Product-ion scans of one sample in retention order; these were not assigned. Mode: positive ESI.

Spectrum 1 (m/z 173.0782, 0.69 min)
84.958/13
109.067/11
110.961/10
126.919/11
132.001/10
148.977/20
149.988/15
150.014/33
162.005/9
173.078/100

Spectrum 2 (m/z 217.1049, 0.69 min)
86.062/9
87.044/7
107.975/6
131.952/5
135.008/7
147.970/7
206.009/4
211.962/8
217.104/100

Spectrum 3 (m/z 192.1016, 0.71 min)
108.080/13
135.063/9
145.016/7
150.087/8
175.088/10
178.988/4
181.041/7
181.950/7
192.104/100

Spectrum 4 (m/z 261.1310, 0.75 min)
136.951/15
150.982/6
190.967/5
193.943/10
195.955/11
199.167/12
201.125/13
213.110/17
261.133/100

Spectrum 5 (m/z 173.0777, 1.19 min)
88.953/12
102.970/5
109.106/19
111.982/9
131.929/11
132.005/14
149.941/24
150.015/18
167.956/12
173.078/100

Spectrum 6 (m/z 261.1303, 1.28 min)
195.031/9
209.011/6
255.925/5
255.961/8
257.083/4
259.115/14
261.128/100

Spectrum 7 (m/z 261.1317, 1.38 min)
143.999/6
175.978/3
188.947/4
191.936/6
215.991/5
236.950/4
237.050/3
241.181/4
254.952/5
261.130/100

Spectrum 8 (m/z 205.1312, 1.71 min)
97.102/13
106.987/11
153.955/13
159.940/13
178.115/35
178.998/10
181.951/18
191.113/13
197.032/14
205.133/100

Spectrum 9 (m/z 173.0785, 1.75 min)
84.960/23
102.970/16
122.020/12
131.930/25
138.993/17
143.971/5
150.005/13
151.939/11
167.950/16
173.081/100

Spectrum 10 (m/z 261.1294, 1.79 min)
139.112/7
149.129/5
193.002/9
201.863/5
209.934/7
247.906/5
254.889/5
255.923/5
261.132/100

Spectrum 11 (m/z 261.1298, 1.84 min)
86.974/12
177.863/10
236.820/9
249.071/5
255.933/20
259.120/22
261.130/100

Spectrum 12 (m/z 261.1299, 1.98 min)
116.960/7
165.969/8
191.026/11
237.947/6
252.938/5
254.953/5
259.115/15
261.128/100

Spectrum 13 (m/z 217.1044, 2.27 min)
101.084/10
109.105/10
111.070/4
114.985/3
133.922/8
140.986/5
174.180/4
217.102/100

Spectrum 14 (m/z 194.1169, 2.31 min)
109.957/8
135.045/28
135.102/9
136.952/8
150.935/6
168.950/13
170.978/11
180.908/4
194.119/100

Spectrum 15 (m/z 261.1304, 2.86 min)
81.070/15
101.062/14
154.077/16
220.932/23
259.116/13
261.127/100

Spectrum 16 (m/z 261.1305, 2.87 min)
95.084/7
148.091/12
159.091/4
172.994/6
255.094/5
259.113/9
261.132/100

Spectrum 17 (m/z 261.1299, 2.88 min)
81.068/7
121.974/8
147.053/8
161.104/11
184.007/8
248.941/9
259.114/19
261.127/100

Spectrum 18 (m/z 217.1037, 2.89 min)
92.901/12
109.067/13
114.092/8
133.929/12
163.141/14
173.179/16
187.924/6
198.184/24
212.954/10
217.104/100

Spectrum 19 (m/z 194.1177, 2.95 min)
78.011/10
83.085/14
89.056/10
120.901/5
135.045/22
169.958/12
171.946/13
174.045/8
188.957/13
194.119/100

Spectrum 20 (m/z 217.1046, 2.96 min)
87.043/10
129.085/5
151.934/9
181.125/10
217.104/100

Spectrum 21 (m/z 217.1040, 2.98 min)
132.987/8
134.969/9
158.119/7
174.014/10
184.084/5
187.006/3
217.106/100

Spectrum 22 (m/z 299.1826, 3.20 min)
161.012/9
217.079/11
221.148/5
237.108/5
251.947/11
257.243/11
280.235/8
280.261/12
297.131/9
299.181/100

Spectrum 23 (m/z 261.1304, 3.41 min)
125.055/4
135.947/7
136.080/4
258.793/5
259.129/11
261.130/100

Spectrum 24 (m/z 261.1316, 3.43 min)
139.111/5
172.947/5
259.112/17
261.128/100

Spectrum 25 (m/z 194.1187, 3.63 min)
107.047/11
117.141/4
135.043/53
176.118/10
194.120/100

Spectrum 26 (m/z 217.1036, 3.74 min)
95.084/7
133.933/11
148.088/9
217.105/100

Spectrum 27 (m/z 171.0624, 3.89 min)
88.956/18
97.103/15
120.025/13
129.965/13
151.969/6
171.065/100

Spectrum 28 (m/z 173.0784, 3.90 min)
93.067/8
120.972/11
132.002/9
143.974/15
146.996/11
150.013/15
173.077/100

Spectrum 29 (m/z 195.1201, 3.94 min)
89.059/76
95.049/24
98.021/11
107.071/11
110.109/13
133.085/27
135.044/53
167.070/100
190.985/12
195.120/69

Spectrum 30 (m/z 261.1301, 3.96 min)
94.944/4
101.059/4
131.975/5
211.919/4
222.925/3
236.873/10
238.888/3
259.083/5
261.131/100

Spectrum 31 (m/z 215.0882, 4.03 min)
133.930/6
169.959/8
215.090/100

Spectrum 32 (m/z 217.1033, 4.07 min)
156.887/12
188.398/6
214.914/7
217.103/100

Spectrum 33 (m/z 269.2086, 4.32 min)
124.119/7
133.085/7
164.927/6
229.161/11
230.206/6
233.286/5
239.917/14
244.885/7
269.209/100

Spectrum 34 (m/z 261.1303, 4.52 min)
138.102/9
210.921/6
261.131/100

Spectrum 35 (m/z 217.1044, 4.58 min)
113.095/15
153.929/10
174.182/9
190.964/9
217.105/100

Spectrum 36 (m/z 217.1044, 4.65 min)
89.080/11
89.125/3
123.080/8
217.105/100

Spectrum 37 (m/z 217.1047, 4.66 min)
112.915/10
210.921/6
217.103/100

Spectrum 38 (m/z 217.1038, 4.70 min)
174.183/6
182.603/5
217.104/100

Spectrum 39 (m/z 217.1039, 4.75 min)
133.064/18
153.936/9
174.179/8
174.899/5
185.013/12
210.919/9
217.104/100

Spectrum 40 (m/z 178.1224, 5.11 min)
91.054/20
119.050/15
153.940/5
178.124/100

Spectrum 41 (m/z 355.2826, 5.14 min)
86.101/10
125.079/7
196.099/6
264.256/4
282.255/6
308.302/5
331.319/5
338.339/4
353.298/4
355.280/100

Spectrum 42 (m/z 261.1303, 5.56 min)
86.070/7
116.969/6
186.132/6
251.905/8
259.114/10
261.130/100

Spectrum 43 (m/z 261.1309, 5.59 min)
228.898/7
259.110/13
261.130/100

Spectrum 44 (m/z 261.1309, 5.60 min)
135.825/4
197.163/5
242.854/8
259.113/13
261.130/100

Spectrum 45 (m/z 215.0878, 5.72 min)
172.072/4
186.188/6
215.088/100

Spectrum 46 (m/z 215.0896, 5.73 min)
132.079/6
174.186/6
181.122/6
215.089/100

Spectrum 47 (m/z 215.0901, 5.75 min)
83.092/21
141.935/15
155.106/16
215.090/100

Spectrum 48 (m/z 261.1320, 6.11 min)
85.066/8
111.093/11
111.114/11
155.964/5
173.980/8
208.879/7
215.125/7
224.902/6
259.110/16
261.131/100

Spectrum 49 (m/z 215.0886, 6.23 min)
109.099/7
129.073/6
215.087/100

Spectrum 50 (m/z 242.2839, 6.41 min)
85.103/14
242.283/100

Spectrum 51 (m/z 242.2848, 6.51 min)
241.699/7
242.230/14
242.283/100

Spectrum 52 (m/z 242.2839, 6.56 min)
140.044/12
242.285/100

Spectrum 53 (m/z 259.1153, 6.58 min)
83.084/10
85.103/11
95.086/14
125.129/11
241.858/11
254.930/5
257.255/13
259.115/100

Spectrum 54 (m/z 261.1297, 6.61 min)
178.156/14
180.079/9
199.173/17
259.109/7
261.131/100

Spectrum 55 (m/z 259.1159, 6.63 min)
89.061/7
102.041/7
102.086/3
109.101/5
175.149/7
184.033/9
253.909/6
259.116/100

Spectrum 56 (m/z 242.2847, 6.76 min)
201.178/6
242.286/100

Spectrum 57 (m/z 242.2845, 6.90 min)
91.057/6
135.123/8
188.987/2
201.866/4
223.002/10
242.282/100

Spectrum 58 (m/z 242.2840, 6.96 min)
85.099/8
242.284/100

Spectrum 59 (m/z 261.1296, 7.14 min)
119.083/8
144.930/10
150.107/10
226.887/5
247.146/6
259.115/17
261.132/100

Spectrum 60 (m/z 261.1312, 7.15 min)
168.150/11
176.147/6
248.891/6
261.129/100

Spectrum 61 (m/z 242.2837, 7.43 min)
85.097/100
173.077/45

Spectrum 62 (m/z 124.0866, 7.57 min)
123.094/18
124.085/100

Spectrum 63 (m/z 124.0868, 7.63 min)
123.091/12
124.085/100

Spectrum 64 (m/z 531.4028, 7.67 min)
89.004/35
109.102/13
135.103/14
143.016/100
161.028/25
163.025/18
264.249/13
327.198/41
328.197/15
329.217/54

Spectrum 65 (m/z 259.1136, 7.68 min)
116.081/6
163.145/6
175.091/6
185.016/4
242.182/6
257.263/4
259.114/100

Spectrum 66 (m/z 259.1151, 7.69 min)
101.058/6
101.137/2
115.043/9
230.249/4
257.303/6
259.117/100

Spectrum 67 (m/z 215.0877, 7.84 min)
81.068/5
155.115/10
159.116/12
215.086/100

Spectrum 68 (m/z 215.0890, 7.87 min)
107.086/9
169.066/8
215.090/100

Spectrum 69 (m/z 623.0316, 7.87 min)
243.943/77
245.937/64
246.922/75
247.929/72
285.949/50
287.948/50
393.967/39
475.996/55
540.011/77
623.029/100

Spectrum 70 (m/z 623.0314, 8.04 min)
243.941/36
245.936/74
246.924/33
247.933/43
331.953/30
393.973/35
477.987/28
540.001/45
558.022/34
623.028/100

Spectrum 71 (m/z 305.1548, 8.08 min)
164.126/11
188.108/11
212.233/8
236.880/13
285.243/9
289.171/13
303.138/76
305.154/100

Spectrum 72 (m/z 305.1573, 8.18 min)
112.049/15
171.135/14
191.111/12
302.958/11
303.112/19
303.141/100
303.251/12
303.330/12

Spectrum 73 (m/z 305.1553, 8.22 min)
199.185/11
261.128/8
303.137/40
305.157/100

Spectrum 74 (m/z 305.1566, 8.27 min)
149.019/4
215.167/7
239.817/11
287.138/4
303.000/3
303.081/7
303.137/20
303.189/4
303.323/9
305.156/100

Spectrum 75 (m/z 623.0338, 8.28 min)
243.941/38
245.938/100
247.929/33
287.945/38
331.949/46
393.972/46
475.998/67
477.990/38
540.004/83
558.018/37

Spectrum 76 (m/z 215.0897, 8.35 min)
85.066/5
181.154/3
215.088/100

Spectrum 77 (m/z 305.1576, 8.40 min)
92.056/15
108.071/7
121.102/7
137.106/10
169.064/12
178.087/8
300.975/4
302.146/4
303.142/41
305.156/100

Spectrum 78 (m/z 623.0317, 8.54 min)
212.913/41
241.946/29
243.939/29
245.936/100
246.920/29
267.941/29
291.938/33
455.986/42
540.010/51
623.035/100

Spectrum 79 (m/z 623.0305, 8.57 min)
204.971/30
241.943/30
243.938/27
245.938/81
247.934/46
285.949/34
287.950/39
475.995/39
539.993/49
623.029/100

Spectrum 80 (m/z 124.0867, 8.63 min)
83.058/10
124.087/100

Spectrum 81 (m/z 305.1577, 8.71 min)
81.071/9
115.112/11
208.156/7
303.099/10
303.139/53
305.160/100

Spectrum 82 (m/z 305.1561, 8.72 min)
81.069/9
115.016/9
180.099/6
198.042/10
203.097/7
274.119/8
286.113/6
303.141/68
305.159/100

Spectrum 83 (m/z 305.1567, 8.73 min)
91.054/10
136.017/15
149.061/12
154.049/8
177.113/14
200.176/8
303.142/87
305.156/100

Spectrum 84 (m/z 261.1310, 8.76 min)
87.046/4
167.072/3
181.070/5
185.094/1
203.113/4
207.179/3
259.175/6
261.129/100

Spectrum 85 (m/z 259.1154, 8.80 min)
159.119/4
168.089/3
212.237/4
257.107/3
259.114/100

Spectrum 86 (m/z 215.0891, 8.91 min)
95.083/2
136.086/6
174.195/6
215.088/100

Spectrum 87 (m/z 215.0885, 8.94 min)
81.071/8
161.129/12
200.098/11
215.087/100

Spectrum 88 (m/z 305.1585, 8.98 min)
95.082/10
98.986/10
113.057/11
192.079/11
199.172/13
229.148/14
303.101/15
303.144/43
303.300/10
305.160/100

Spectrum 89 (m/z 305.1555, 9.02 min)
145.040/16
303.139/69
305.156/100

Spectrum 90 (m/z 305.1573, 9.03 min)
109.101/18
121.030/15
133.091/14
149.092/13
152.083/11
267.225/12
283.213/17
287.357/12
303.139/41
305.155/100

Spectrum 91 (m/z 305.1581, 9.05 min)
85.103/17
105.070/7
123.121/6
205.160/6
228.177/7
302.763/6
303.100/6
303.138/43
305.159/100

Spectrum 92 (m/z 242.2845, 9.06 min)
98.869/6
242.284/100

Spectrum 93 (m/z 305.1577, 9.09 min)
113.061/17
155.139/9
199.167/7
202.224/12
286.141/9
303.136/50
303.272/7
305.155/100

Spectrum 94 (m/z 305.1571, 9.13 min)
113.062/9
151.096/9
199.166/6
219.176/5
269.134/7
303.143/69
303.197/8
305.154/100

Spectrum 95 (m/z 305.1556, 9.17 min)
88.075/5
145.050/8
200.173/5
303.144/53
303.193/8
305.158/100

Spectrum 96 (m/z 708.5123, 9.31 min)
327.076/43
383.141/22
439.203/50
495.267/95
496.271/39
551.331/27
607.384/22
663.456/100
664.458/40
708.508/20

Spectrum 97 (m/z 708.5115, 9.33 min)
251.048/18
310.304/13
383.140/25
439.197/29
440.209/19
495.263/57
496.265/13
551.319/18
607.386/20
663.453/100

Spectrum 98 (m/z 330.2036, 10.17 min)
83.060/12
124.088/50
147.078/7
165.114/29
166.108/6
207.124/100
220.883/6
230.141/11
272.151/7
308.898/11

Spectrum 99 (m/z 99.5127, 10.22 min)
87.007/15
88.005/16
97.009/100
98.006/10

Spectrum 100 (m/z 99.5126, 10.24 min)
83.939/4
84.953/5
87.007/16
88.005/45
92.948/11
96.009/20
96.977/5
97.010/100
97.989/5
98.007/9

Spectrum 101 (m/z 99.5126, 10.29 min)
77.997/5
79.008/2
84.979/3
87.005/100
88.004/28
90.947/7
96.009/85
97.010/75
97.030/11
98.007/17

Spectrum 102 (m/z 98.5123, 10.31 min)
81.061/6
86.009/6
87.004/62
88.003/10
95.012/13
95.030/6
96.010/100
97.007/33

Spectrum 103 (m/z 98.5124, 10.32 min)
74.930/9
74.950/7
77.999/10
86.007/16
87.005/100
89.945/3
95.014/7
96.010/81
97.011/7

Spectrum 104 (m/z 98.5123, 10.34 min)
86.009/31
87.004/71
90.946/20
95.029/10
96.010/100
96.133/12

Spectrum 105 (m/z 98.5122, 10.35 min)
86.009/9
87.004/100
95.010/16
96.010/32

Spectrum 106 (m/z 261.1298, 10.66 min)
155.970/8
162.989/8
177.794/10
225.896/8
231.920/10
238.993/9
248.925/9
255.917/32
259.111/8
261.129/100

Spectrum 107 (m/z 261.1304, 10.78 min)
173.931/9
176.984/8
199.924/7
224.130/13
225.886/9
231.914/8
236.905/8
237.908/8
254.863/9
261.131/100

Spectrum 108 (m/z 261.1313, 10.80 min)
143.885/13
181.915/10
191.906/10
198.915/10
199.929/10
209.896/13
214.923/14
227.907/11
240.922/9
261.133/100

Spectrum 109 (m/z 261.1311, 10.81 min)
155.966/13
170.943/11
194.977/4
225.913/13
232.001/13
236.843/12
237.905/14
237.946/11
255.931/16
261.130/100

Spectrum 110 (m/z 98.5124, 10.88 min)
74.953/5
86.007/39
87.005/100
90.948/21
95.014/10
96.010/96

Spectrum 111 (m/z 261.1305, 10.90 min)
162.921/14
164.966/15
170.118/15
188.014/18
190.999/16
202.115/15
204.948/14
246.830/14
255.911/16
261.130/100

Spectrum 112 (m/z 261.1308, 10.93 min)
84.962/9
182.913/8
196.928/10
211.015/8
216.903/9
226.891/12
243.856/10
253.879/8
258.867/10
261.130/100

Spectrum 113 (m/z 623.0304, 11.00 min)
243.938/51
245.935/100
246.920/96
247.931/40
351.956/38
413.971/44
415.972/38
475.992/38
540.003/72
623.031/98

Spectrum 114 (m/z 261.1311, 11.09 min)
168.970/7
205.956/12
218.890/12
226.899/7
228.183/11
237.946/9
246.912/9
261.132/100

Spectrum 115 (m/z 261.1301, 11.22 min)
189.868/8
193.983/11
204.950/12
205.109/8
220.958/9
229.143/8
237.058/5
239.941/12
259.112/7
261.132/100

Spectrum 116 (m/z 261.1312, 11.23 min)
107.952/12
145.897/12
155.971/11
180.908/13
202.025/9
223.151/18
255.921/6
258.976/4
261.131/100

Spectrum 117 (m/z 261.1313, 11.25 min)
125.969/9
138.094/6
168.921/6
194.942/8
206.907/10
227.938/9
236.883/5
241.915/7
259.119/7
261.132/100

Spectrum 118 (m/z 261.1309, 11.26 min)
97.100/14
189.866/8
192.915/9
196.877/6
247.938/10
261.131/100

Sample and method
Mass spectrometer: maXis
Method: RP C18 LC-MS/MS positive, maXis qTOF
Run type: blank
Title: AMG 500 antibiotics 09222016
Tags: Fecal, American Gut, antibiotic
